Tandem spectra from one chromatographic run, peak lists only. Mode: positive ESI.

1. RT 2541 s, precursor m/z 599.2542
(543.3981, 100)
(316.2248, 38)
(314.3391, 31)
(368.6837, 23)
(318.3015, 20)
(471.5301, 20)
(339.2761, 19)
(313.2837, 19)
(580.5289, 19)
(535.6381, 17)

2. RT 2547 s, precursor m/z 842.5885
(824.5922, 100)
(524.3769, 33)
(622.4529, 11)
(183.9720, 9)
(783.5200, 7)
(603.5746, 4)
(506.4498, 3)
(806.6964, 3)
(463.2826, 2)
(825.5798, 2)

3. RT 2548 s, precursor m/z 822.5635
(804.6100, 100)
(183.9962, 42)
(496.3497, 9)
(620.3172, 5)
(341.2488, 5)
(478.3373, 4)
(386.1475, 3)
(281.1073, 3)
(184.9135, 3)
(482.1349, 3)

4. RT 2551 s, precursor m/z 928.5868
(286.9899, 100)
(623.5020, 39)
(287.9932, 17)
(313.2731, 6)
(305.0002, 4)
(95.0854, 3)
(131.0854, 3)
(119.0854, 3)
(268.9794, 3)
(109.1012, 2)

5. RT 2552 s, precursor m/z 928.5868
(286.9374, 100)
(623.4860, 74)
(287.9374, 14)
(664.5070, 12)
(883.5232, 5)
(910.5002, 5)
(672.2985, 4)
(671.3792, 3)
(663.4958, 3)
(869.4388, 3)

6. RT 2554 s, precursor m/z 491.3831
(474.3796, 100)
(419.4064, 88)
(473.1789, 68)
(463.2174, 48)
(475.2990, 47)
(403.3476, 46)
(436.5329, 33)
(377.3658, 28)
(408.7012, 27)
(191.1069, 26)

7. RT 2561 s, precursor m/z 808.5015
(623.4927, 100)
(667.5629, 61)
(183.9835, 46)
(710.6320, 8)
(666.6182, 4)
(385.3601, 4)
(624.3348, 4)
(790.7119, 3)
(665.5394, 3)
(524.4521, 2)

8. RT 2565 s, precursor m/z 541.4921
(523.3228, 100)
(524.2070, 82)
(505.3611, 19)
(451.6711, 15)
(496.5236, 15)
(508.2307, 13)
(201.1468, 11)
(524.8073, 10)
(483.2244, 10)
(367.3390, 10)

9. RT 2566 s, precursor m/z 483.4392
(465.5113, 100)
(466.4074, 11)
(214.1895, 7)
(367.3671, 6)
(455.1424, 6)
(438.5125, 5)
(462.0863, 5)
(456.3811, 4)
(274.1857, 3)
(411.3008, 3)

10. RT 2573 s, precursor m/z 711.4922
(263.2561, 100)
(262.2528, 93)
(264.2591, 41)
(119.0856, 11)
(251.2564, 10)
(250.2523, 10)
(281.2667, 9)
(280.2626, 8)
(265.2734, 8)
(532.5311, 5)

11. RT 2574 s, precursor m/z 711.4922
(530.5061, 100)
(531.5959, 48)
(529.5859, 41)
(263.2327, 40)
(262.2232, 36)
(548.4805, 32)
(549.6012, 25)
(264.2851, 22)
(547.6157, 17)
(528.6012, 14)

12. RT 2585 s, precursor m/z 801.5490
(783.7273, 100)
(219.1188, 51)
(784.6257, 21)
(331.1126, 15)
(473.3922, 15)
(184.0567, 14)
(799.6078, 10)
(618.6777, 10)
(313.3622, 9)
(742.5347, 8)

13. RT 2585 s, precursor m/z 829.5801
(184.0732, 100)
(219.1741, 64)
(185.0775, 11)
(124.9996, 3)
(780.5728, 2)
(682.4516, 1)
(694.9463, 1)
(474.0923, 1)
(463.4734, 1)
(336.7072, 1)

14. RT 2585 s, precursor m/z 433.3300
(98.9841, 100)
(416.2889, 75)
(350.2416, 74)
(208.0696, 39)
(149.0231, 32)
(210.9498, 27)
(208.9528, 23)
(170.0960, 15)
(292.2988, 10)
(320.9187, 6)

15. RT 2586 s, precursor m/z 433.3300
(416.2994, 100)
(320.9723, 58)
(350.2293, 44)
(322.8900, 31)
(208.0232, 24)
(417.4064, 12)
(351.2514, 7)
(208.8902, 7)
(289.0495, 6)
(211.0020, 6)

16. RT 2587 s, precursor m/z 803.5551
(786.4489, 100)
(220.1304, 86)
(219.0384, 79)
(785.5552, 50)
(730.5179, 20)
(662.6105, 14)
(184.0347, 14)
(221.1697, 13)
(618.6773, 8)
(617.3301, 6)

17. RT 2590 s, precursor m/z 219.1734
(203.2578, 100)
(145.0885, 15)
(147.1738, 13)
(191.1938, 2)

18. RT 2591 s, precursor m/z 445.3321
(428.3929, 100)
(362.3477, 85)
(206.1076, 32)
(363.2641, 8)
(227.1122, 8)
(346.2736, 6)
(140.0345, 5)
(429.3752, 4)
(141.1305, 3)

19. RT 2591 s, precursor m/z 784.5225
(184.0732, 100)
(219.1742, 31)
(686.4272, 22)
(220.1779, 13)
(203.1424, 9)
(260.1639, 6)
(347.1819, 5)
(437.3362, 4)
(163.1121, 4)
(204.1462, 3)

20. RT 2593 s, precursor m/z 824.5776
(806.5819, 100)
(184.0663, 35)
(726.5422, 13)
(670.3978, 10)
(513.6132, 8)
(596.3105, 7)
(405.0620, 7)
(781.4587, 4)
(602.2438, 4)
(437.0312, 2)

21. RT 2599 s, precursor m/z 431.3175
(414.3184, 100)
(348.2234, 24)
(205.9245, 18)
(226.2696, 10)
(170.0983, 8)
(379.2554, 4)
(207.0681, 4)
(247.9351, 1)
(235.2250, 1)

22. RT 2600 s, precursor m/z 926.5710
(666.5526, 100)
(828.5781, 84)
(839.5168, 84)
(623.4932, 80)
(908.6644, 72)
(806.4867, 71)
(741.6155, 61)
(665.5924, 55)
(866.4862, 28)
(767.5461, 20)

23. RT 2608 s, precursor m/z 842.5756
(622.5602, 100)
(824.7627, 84)
(657.8228, 32)
(524.3744, 23)
(825.8607, 20)
(649.3973, 19)
(376.0597, 14)
(806.7323, 14)
(479.2764, 12)
(662.5617, 12)

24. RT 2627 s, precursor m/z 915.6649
(897.6084, 100)
(469.2891, 96)
(655.6714, 65)
(817.4729, 62)
(828.4866, 51)
(879.8533, 45)
(730.4869, 39)
(523.3872, 36)
(469.9653, 24)
(699.7191, 24)

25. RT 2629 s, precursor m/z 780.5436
(184.0966, 100)
(419.2202, 16)
(639.3072, 15)
(585.4847, 13)
(480.3119, 11)
(613.1757, 9)
(188.2127, 5)
(185.0613, 4)
(331.7184, 4)

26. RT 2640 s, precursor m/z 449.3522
(289.9760, 100)
(291.1869, 75)
(141.0876, 66)
(309.2008, 34)
(308.2158, 27)
(99.1096, 23)
(143.0263, 13)
(307.2010, 12)
(313.3567, 11)
(100.1083, 10)

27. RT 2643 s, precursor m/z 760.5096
(742.2977, 100)
(575.5261, 65)
(522.1182, 57)
(254.0892, 43)
(312.2459, 29)
(662.6260, 29)
(340.2955, 27)
(184.0292, 22)
(451.2656, 21)
(700.1995, 18)

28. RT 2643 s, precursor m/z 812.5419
(184.0730, 100)
(714.4413, 25)
(185.0770, 12)
(671.4940, 10)
(207.9977, 5)
(186.0799, 3)
(201.8316, 3)
(508.8565, 3)
(277.7424, 3)
(202.1696, 3)

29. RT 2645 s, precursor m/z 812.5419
(671.5641, 100)
(183.9848, 65)
(714.4961, 59)
(632.6819, 40)
(650.8132, 24)
(672.4254, 14)
(613.5416, 13)
(742.8141, 12)
(649.7463, 12)
(614.5787, 10)

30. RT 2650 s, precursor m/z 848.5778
(830.5100, 100)
(789.6093, 20)
(564.3502, 12)
(707.5432, 10)
(663.6512, 10)
(831.6294, 9)
(647.4945, 8)
(582.7350, 8)
(804.4547, 6)
(522.3505, 6)

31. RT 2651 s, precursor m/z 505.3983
(487.3978, 100)
(488.4181, 20)
(296.2729, 10)
(207.0983, 9)
(460.3785, 6)
(375.3262, 6)
(469.4911, 5)
(239.0875, 5)
(305.2926, 4)
(213.1453, 3)

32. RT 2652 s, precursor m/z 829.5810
(184.0730, 100)
(219.1740, 60)
(185.0764, 12)
(628.2574, 3)
(111.1526, 3)
(165.2162, 3)
(642.8979, 3)
(97.9697, 3)
(265.9121, 3)
(168.1006, 3)

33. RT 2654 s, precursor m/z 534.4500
(283.2160, 100)
(268.0243, 92)
(447.2269, 76)
(284.0140, 70)
(462.5182, 52)
(243.1581, 31)

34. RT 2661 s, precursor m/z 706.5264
(184.0732, 100)
(185.0768, 26)
(186.0775, 12)
(124.9997, 2)

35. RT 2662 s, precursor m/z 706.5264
(184.0205, 100)
(184.9796, 32)
(186.0051, 11)
(651.3188, 5)
(689.3975, 2)
(688.6277, 2)
(451.4520, 2)
(565.4589, 1)

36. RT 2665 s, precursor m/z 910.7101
(726.5884, 100)
(649.4719, 39)
(651.5364, 24)
(725.8903, 23)
(650.4852, 22)
(893.7555, 18)
(893.0587, 13)
(293.2419, 10)
(723.1443, 9)
(832.5110, 8)

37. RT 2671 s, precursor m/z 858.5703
(672.7139, 100)
(673.9008, 93)
(651.5703, 37)
(771.5188, 34)
(625.6179, 26)
(770.7034, 20)
(786.4636, 17)
(760.7039, 11)
(650.6292, 8)
(683.2192, 8)

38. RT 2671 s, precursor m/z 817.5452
(219.1740, 100)
(195.0026, 34)
(184.0730, 24)
(163.1117, 7)
(218.0185, 6)
(308.1238, 4)
(107.0488, 3)
(91.0540, 3)
(470.2270, 3)
(203.1418, 2)

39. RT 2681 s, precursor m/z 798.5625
(780.5549, 100)
(183.9714, 70)
(478.3770, 60)
(496.3305, 8)
(594.4217, 7)
(781.2974, 3)
(738.6392, 3)
(657.7471, 3)
(542.2751, 3)
(739.5273, 2)

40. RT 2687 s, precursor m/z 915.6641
(469.4077, 100)
(265.9839, 32)
(651.6309, 27)
(673.5450, 13)
(897.5288, 13)
(818.5980, 12)
(771.4808, 11)
(898.3677, 11)
(836.7764, 7)
(872.7026, 7)

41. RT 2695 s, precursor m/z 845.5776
(219.1740, 100)
(184.0732, 24)
(470.2270, 10)
(163.1116, 9)
(179.1066, 9)
(576.2696, 9)
(107.0493, 4)
(482.2348, 2)
(261.8941, 2)
(814.8371, 2)

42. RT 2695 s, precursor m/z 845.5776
(576.0188, 100)
(827.6752, 88)
(687.6871, 72)
(525.2791, 71)
(575.1984, 66)
(219.2073, 44)
(679.6536, 34)
(626.2660, 25)
(632.4413, 24)
(690.6415, 23)

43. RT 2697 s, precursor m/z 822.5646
(478.3983, 100)
(804.6328, 93)
(183.9591, 58)
(766.4592, 34)
(724.5387, 14)
(496.4310, 14)
(663.5515, 12)
(367.2758, 11)
(710.4219, 10)
(267.1693, 10)

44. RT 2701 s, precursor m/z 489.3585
(472.3258, 100)
(471.3426, 60)
(350.3829, 37)
(406.2398, 22)
(207.9985, 8)
(388.2834, 6)
(206.2213, 6)
(282.1605, 3)
(335.2688, 2)
(220.0282, 2)

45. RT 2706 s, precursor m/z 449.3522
(291.1316, 100)
(290.1273, 94)
(141.0493, 54)
(289.1370, 50)
(142.1698, 48)
(431.4678, 16)
(309.2423, 15)
(143.1093, 12)
(308.1231, 11)
(149.0163, 5)

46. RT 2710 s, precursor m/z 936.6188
(878.6410, 100)
(918.8104, 62)
(919.9441, 34)
(900.6580, 25)
(676.8041, 16)
(795.5121, 16)
(880.8770, 16)
(614.2670, 14)
(876.6635, 13)
(724.6880, 12)

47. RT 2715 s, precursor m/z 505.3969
(487.4113, 100)
(460.4343, 23)
(265.1309, 15)
(253.0918, 13)
(205.1316, 13)
(489.2167, 12)
(417.3294, 12)
(434.5344, 9)
(362.2985, 7)
(369.2817, 6)

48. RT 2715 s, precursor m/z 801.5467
(184.0733, 100)
(185.0770, 10)
(186.0775, 3)
(211.9465, 3)
(671.0682, 3)
(124.9994, 2)
(608.4313, 2)
(91.0547, 2)
(338.8580, 2)
(466.0290, 2)

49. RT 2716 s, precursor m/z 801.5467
(792.4034, 100)
(773.6221, 87)
(534.5359, 74)
(678.6495, 62)
(520.1904, 36)
(755.7891, 30)
(184.9227, 26)
(619.6516, 22)
(577.0946, 21)
(752.9497, 18)

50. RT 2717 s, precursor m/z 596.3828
(439.2032, 100)
(383.1403, 34)
(495.2654, 17)
(327.0776, 5)
(551.3294, 1)

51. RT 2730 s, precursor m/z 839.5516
(698.3984, 100)
(695.6470, 62)
(821.7067, 34)
(780.5912, 27)
(822.5511, 26)
(656.2145, 24)
(668.7173, 20)
(651.4800, 19)
(329.2674, 16)
(756.2948, 12)

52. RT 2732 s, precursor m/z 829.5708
(184.0731, 100)
(219.1734, 39)
(178.9707, 20)
(673.5137, 12)
(185.0762, 11)
(646.4748, 10)
(146.9806, 7)
(147.8570, 6)
(711.5013, 6)
(550.3492, 5)

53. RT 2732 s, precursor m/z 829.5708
(742.6067, 100)
(353.2043, 70)
(627.5360, 61)
(797.5481, 60)
(428.3701, 57)
(816.3870, 53)
(811.6432, 40)
(528.0541, 38)
(660.6160, 35)
(623.7195, 33)

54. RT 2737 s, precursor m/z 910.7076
(725.5370, 100)
(851.3451, 20)
(727.5260, 12)
(726.8796, 4)
(728.5010, 4)
(852.2601, 3)
(649.8160, 2)
(648.5630, 2)
(812.6226, 2)
(850.3314, 2)

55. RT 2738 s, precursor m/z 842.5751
(783.5334, 100)
(824.6556, 92)
(576.1277, 63)
(697.7616, 48)
(723.5787, 41)
(718.6349, 37)
(641.8202, 36)
(518.6146, 36)
(625.4570, 32)
(672.5852, 31)

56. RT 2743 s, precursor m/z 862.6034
(677.5582, 100)
(764.5393, 59)
(679.5220, 38)
(803.4609, 24)
(676.7278, 22)
(675.7441, 22)
(844.6150, 16)
(775.5527, 16)
(771.6377, 14)
(806.5872, 12)

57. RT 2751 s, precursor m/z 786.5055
(184.0845, 100)
(645.7646, 47)
(688.6860, 36)
(644.5903, 10)
(330.3398, 9)
(454.4449, 9)
(743.5513, 8)
(731.5872, 5)
(489.2704, 5)
(729.6155, 5)

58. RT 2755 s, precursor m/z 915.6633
(469.3206, 100)
(897.6304, 14)
(829.3237, 11)
(730.6165, 10)
(731.6300, 9)
(830.6534, 9)
(770.5264, 6)
(470.1662, 6)
(632.7590, 5)
(898.4697, 5)

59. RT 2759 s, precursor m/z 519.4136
(501.4268, 100)
(503.1331, 35)
(343.2412, 22)
(341.3437, 20)
(459.4523, 16)
(475.3259, 14)
(312.1494, 11)
(477.4936, 10)
(484.1718, 9)
(281.1324, 8)

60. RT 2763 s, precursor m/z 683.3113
(429.1510, 100)
(355.3763, 6)
(666.3618, 6)
(623.5358, 6)
(582.6057, 5)
(341.0264, 5)
(651.2875, 5)
(445.1821, 3)
(371.4120, 3)
(430.1596, 3)

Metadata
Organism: Mus musculus
MS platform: LTQ Orbitrap Velos
Sample: method: LC-MS/MS lipidomics, positive mode, C18 150 mm; strain: C57BL/6J; treatment: West Nile virus E218A mutant; time: 2 days; extract: MPLEx chloroform/methanol, lipid phase; material: brain cortex
Project: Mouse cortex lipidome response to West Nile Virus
